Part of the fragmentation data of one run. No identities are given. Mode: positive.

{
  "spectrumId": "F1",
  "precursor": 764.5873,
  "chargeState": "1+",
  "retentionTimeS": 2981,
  "peak_list": [[184.0314, 0.28], [395.4429, 0.04], [577.6758, 0.12], [578.6301, 0.20], [579.5171, 1.00], [621.6174, 0.04], [623.5633, 0.75], [666.6067, 0.30], [706.6008, 0.65], [746.6887, 0.10]]
}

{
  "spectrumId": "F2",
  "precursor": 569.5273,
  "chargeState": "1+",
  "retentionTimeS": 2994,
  "peak_list": [[184.0565, 0.13], [207.1092, 0.03], [330.2940, 0.05], [513.2314, 0.24], [535.4305, 0.03], [541.6219, 0.10], [551.6975, 1.00], [552.5017, 0.12]]
}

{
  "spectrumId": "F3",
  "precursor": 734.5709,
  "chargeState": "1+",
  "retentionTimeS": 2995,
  "peak_list": [[184.0918, 0.38], [358.4090, 0.20], [595.3607, 1.00], [636.6970, 0.14], [662.4264, 0.36], [697.5094, 0.42], [716.4655, 0.23]]
}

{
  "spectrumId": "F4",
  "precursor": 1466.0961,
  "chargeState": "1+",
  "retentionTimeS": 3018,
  "peak_list": [[732.7046, 0.98], [733.5764, 1.00], [734.4900, 0.26], [746.5820, 0.13], [747.5709, 0.15], [748.5691, 0.04], [915.5845, 0.05], [916.6074, 0.07], [1406.0236, 0.04], [1407.0472, 0.02]]
}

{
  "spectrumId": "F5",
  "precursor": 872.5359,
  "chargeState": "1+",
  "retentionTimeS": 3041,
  "peak_list": [[120.9660, 0.19], [124.0368, 0.07], [222.0135, 1.00], [443.2527, 0.02], [651.5342, 0.09], [673.5159, 0.21]]
}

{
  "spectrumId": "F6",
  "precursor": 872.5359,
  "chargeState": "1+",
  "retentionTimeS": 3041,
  "peak_list": [[221.9745, 0.82], [588.2350, 0.02], [651.5784, 0.15], [673.5674, 0.84], [674.1777, 0.02], [771.5419, 1.00]]
}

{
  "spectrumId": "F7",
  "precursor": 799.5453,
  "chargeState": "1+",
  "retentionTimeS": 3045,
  "peak_list": [[120.9660, 0.24], [184.0729, 0.39], [195.0026, 0.71], [196.0055, 0.09], [197.0059, 0.09], [222.0133, 1.00], [223.0174, 0.12], [341.3040, 0.17], [578.5236, 0.07], [605.5403, 0.07]]
}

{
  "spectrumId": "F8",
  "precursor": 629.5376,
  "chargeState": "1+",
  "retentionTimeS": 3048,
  "peak_list": [[269.1830, 0.06], [271.2564, 0.06], [302.1617, 0.04], [325.1927, 0.04], [341.3301, 0.57], [342.4248, 1.00], [343.3790, 0.75], [607.1617, 0.07], [612.0184, 0.09], [629.5378, 0.09]]
}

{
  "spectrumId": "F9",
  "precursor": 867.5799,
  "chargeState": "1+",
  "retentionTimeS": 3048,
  "peak_list": [[246.1984, 0.04], [448.2567, 0.04], [472.1296, 0.05], [581.7815, 0.07], [612.4385, 0.06], [668.8550, 0.04], [685.3835, 1.00], [686.3820, 0.13], [778.7174, 0.05], [809.5607, 0.13]]
}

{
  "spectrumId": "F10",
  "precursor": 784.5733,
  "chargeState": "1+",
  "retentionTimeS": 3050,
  "peak_list": [[183.9900, 1.00], [185.0698, 0.25], [186.0327, 0.11], [479.4985, 0.02], [599.5621, 0.02], [643.6866, 0.03], [766.6364, 0.02]]
}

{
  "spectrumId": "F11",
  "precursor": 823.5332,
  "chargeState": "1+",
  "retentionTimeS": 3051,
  "peak_list": [[176.9922, 0.04], [195.0027, 1.00], [196.0060, 0.14], [197.0069, 0.11], [341.3042, 0.04], [342.3078, 0.04], [629.5411, 0.06], [649.5164, 0.02], [650.5172, 0.03], [651.5229, 0.19]]
}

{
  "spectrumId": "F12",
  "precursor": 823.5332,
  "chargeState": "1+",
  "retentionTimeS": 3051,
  "peak_list": [[177.0178, 0.03], [306.0984, 0.03], [538.2686, 0.07], [649.7253, 0.10], [650.7708, 0.19], [651.6137, 1.00], [805.3536, 0.04]]
}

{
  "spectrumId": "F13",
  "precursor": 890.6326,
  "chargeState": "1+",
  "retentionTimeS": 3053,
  "peak_list": [[671.1442, 0.03], [691.5352, 0.11], [705.6279, 0.05], [707.3931, 1.00], [708.2318, 0.15], [789.5148, 0.06], [830.4830, 0.08], [831.5040, 0.44], [832.4463, 0.06], [872.6387, 0.09]]
}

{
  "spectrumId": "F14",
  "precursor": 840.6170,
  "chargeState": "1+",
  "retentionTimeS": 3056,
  "peak_list": [[652.5743, 0.09], [653.6287, 0.24], [654.6357, 0.23], [655.5728, 1.00], [657.4904, 0.42], [699.6533, 0.06], [780.6831, 0.07], [781.4786, 0.31], [782.4381, 0.08], [822.5686, 0.08]]
}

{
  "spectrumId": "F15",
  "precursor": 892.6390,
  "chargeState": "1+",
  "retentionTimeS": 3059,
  "peak_list": [[564.2834, 0.15], [627.5728, 0.08], [707.4325, 0.21], [708.2705, 0.09], [709.6100, 0.16], [794.7085, 0.10], [805.6058, 0.11], [833.5959, 0.26], [834.6128, 1.00], [874.5504, 0.12]]
}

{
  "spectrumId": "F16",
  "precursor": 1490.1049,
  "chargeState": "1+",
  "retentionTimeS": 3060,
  "peak_list": [[732.5341, 0.86], [733.3376, 0.03], [746.5768, 0.12], [758.5482, 1.00], [759.4504, 0.03], [772.6063, 0.12], [915.5966, 0.05], [941.6217, 0.05], [1430.9570, 0.04]]
}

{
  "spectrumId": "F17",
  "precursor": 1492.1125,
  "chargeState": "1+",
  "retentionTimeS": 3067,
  "peak_list": [[732.6614, 0.48], [733.6247, 0.62], [734.7180, 0.09], [748.7822, 0.06], [758.5615, 0.57], [759.6306, 1.00], [760.6663, 0.27], [773.6541, 0.06], [844.9053, 0.05], [942.7870, 0.05]]
}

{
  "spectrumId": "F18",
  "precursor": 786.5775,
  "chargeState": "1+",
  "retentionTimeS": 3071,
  "peak_list": [[124.9996, 0.04], [184.0731, 1.00], [185.0767, 0.42], [186.0775, 0.42], [187.0813, 0.08]]
}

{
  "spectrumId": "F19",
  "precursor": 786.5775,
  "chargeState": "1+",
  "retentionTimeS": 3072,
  "peak_list": [[184.0796, 1.00], [185.1113, 0.27], [186.0663, 0.33], [187.0185, 0.07], [434.0585, 0.03], [499.5806, 0.13], [689.6782, 0.11]]
}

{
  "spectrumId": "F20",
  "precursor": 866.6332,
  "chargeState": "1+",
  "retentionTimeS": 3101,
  "peak_list": [[526.4070, 0.06], [538.4357, 0.09], [586.2252, 0.03], [648.4745, 0.04], [683.5115, 1.00], [807.5476, 0.69], [808.4554, 0.09], [849.8035, 0.07]]
}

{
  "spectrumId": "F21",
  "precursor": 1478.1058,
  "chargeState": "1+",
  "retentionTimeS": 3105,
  "peak_list": [[720.5533, 0.74], [721.6155, 0.35], [735.5802, 0.23], [758.6785, 1.00], [759.7076, 0.27], [773.6134, 0.04], [844.7576, 0.07], [882.5283, 0.14], [943.2761, 0.09], [1420.3265, 0.13]]
}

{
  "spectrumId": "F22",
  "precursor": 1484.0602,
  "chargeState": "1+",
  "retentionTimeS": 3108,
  "peak_list": [[677.5506, 0.07], [701.4146, 0.06], [720.5820, 1.00], [721.6224, 0.40], [722.6267, 0.07], [737.5294, 0.08], [758.6352, 0.13], [759.5935, 0.09], [1286.5100, 0.11], [1450.4159, 0.23]]
}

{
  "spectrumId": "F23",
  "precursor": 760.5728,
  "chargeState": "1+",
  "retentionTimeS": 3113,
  "peak_list": [[183.9836, 1.00], [185.0946, 0.27], [186.0594, 0.34], [367.3193, 0.21], [368.2128, 0.15]]
}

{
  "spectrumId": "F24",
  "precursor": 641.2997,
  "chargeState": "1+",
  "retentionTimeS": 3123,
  "peak_list": [[235.0308, 0.04], [267.2739, 0.39], [281.1878, 0.03], [284.1127, 0.07], [311.3274, 0.11], [340.0717, 0.27], [355.3315, 0.28], [413.1861, 0.06], [624.2194, 1.00], [624.8420, 0.13]]
}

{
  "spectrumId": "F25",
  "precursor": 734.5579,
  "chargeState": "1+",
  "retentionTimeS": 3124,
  "peak_list": [[184.0705, 1.00], [393.2171, 0.05], [553.3022, 0.03]]
}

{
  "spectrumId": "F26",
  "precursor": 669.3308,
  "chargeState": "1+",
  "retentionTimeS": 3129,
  "peak_list": [[158.1733, 0.51], [227.1391, 0.62], [327.1805, 0.92], [408.4669, 0.45], [410.4422, 0.53], [524.7574, 0.93], [546.8682, 0.84], [596.4030, 0.98], [609.7018, 1.00], [650.6962, 0.77]]
}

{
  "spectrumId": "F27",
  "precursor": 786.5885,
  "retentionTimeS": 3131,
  "peak_list": [[183.9626, 1.00], [184.9474, 0.47], [185.8915, 0.15], [603.5082, 0.03], [645.5577, 0.63], [646.8510, 0.02], [743.5552, 0.80], [744.2465, 0.03]]
}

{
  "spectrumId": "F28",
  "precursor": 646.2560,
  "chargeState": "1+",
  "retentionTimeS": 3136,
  "peak_list": [[269.2524, 0.07], [373.4223, 0.08], [512.4446, 0.09], [526.3405, 0.06], [529.5091, 0.08], [562.3865, 0.05], [607.9677, 0.06], [627.6499, 1.00], [628.5227, 0.55], [629.5373, 0.10]]
}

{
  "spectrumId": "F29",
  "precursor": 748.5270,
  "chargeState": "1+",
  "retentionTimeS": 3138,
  "peak_list": [[184.0585, 0.30], [184.9855, 0.06], [186.0691, 0.04], [361.2653, 0.21], [388.2795, 1.00], [389.2404, 0.05], [607.6034, 0.08], [625.6236, 0.02], [730.6572, 0.13], [731.6171, 0.04]]
}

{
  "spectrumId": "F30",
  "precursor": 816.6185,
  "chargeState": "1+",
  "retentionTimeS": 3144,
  "peak_list": [[184.1590, 0.15], [629.6265, 0.26], [631.6206, 0.98], [649.5240, 0.14], [675.5573, 1.00], [715.5310, 0.12], [718.5544, 0.24], [724.5454, 0.12], [757.3849, 0.20], [773.5482, 0.58]]
}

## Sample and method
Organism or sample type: Mus musculus
Acquired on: LTQ Orbitrap Velos
Preparation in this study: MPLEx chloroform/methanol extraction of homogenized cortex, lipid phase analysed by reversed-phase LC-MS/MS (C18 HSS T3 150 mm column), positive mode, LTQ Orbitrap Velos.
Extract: MPLEx chloroform/methanol, lipid phase
Method: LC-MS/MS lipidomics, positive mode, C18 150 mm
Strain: C57BL/6J
Material: brain cortex
Time: 2 days
Treatment: West Nile virus E218A mutant
Project: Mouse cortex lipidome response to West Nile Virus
